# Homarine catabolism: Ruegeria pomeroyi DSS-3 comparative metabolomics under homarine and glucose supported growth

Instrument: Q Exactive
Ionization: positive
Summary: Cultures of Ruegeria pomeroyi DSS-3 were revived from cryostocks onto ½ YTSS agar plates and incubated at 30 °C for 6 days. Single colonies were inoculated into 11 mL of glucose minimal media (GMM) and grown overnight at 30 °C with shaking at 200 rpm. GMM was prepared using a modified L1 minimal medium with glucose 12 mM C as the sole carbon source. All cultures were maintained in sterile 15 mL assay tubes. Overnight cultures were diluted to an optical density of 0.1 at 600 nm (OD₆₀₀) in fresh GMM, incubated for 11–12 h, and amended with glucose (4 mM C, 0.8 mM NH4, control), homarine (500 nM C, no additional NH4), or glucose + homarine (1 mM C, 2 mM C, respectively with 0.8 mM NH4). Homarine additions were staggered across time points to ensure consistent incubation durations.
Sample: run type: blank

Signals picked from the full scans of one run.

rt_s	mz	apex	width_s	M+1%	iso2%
161	445.1647	2.2e4	29	-	-
161	200.1645	1.7e4	22	-	-
162	122.0603	1.9e4	35	-	-
162	218.9364	1.9e4	46	-	-
163	708.5108	1.7e4	31	-	-
165	123.0555	9.4e4	52	-	-
165	151.0915	3.4e4	22	-	-
165	115.0694	2.2e4	23	-	-
166	352.2593	1.8e4	32	-	-
166	157.1700	1.6e4	62	-	-
166	192.1383	1.4e4	33	-	-
166	170.1287	1.4e4	20	-	-
167	268.1544	1.5e4	13	-	-
169	380.3369	1.5e4	9	-	-
174	186.2216	2.2e4	79	-	-
174	151.1230	1.6e4	42	-	-
175	168.0961	3.3e4	28	-	-
176	117.0661	1.5e5	4	-	-
176	85.0766	1.5e5	4	-	-
176	151.0972	1.5e5	4	-	-
176	84.0562	1.4e5	4	-	-
176	125.0823	1.3e5	4	-	-
176	128.0819	1.3e5	5	-	-
176	154.0975	1.3e5	5	-	-
176	113.0713	1.3e5	4	-	-
176	114.0664	1.3e5	4	-	-
176	167.0928	1.2e5	4	-	-
176	136.0870	1.2e5	5	-	-
176	89.0715	1.2e5	4	-	-
176	103.0870	1.1e5	4	-	-
176	138.0662	1.1e5	4	-	-
176	127.0867	9.9e4	4	-	-
176	100.0510	9.5e4	4	-	-
176	156.0768	9.4e4	6	-	-
176	152.0819	8.6e4	6	-	-
176	145.0972	8.5e4	4	-	-
176	87.0923	8.1e4	4	-	-
176	153.0770	7.9e4	4	-	-
176	115.0869	7.7e4	4	-	-
176	142.0975	7.2e4	5	-	-
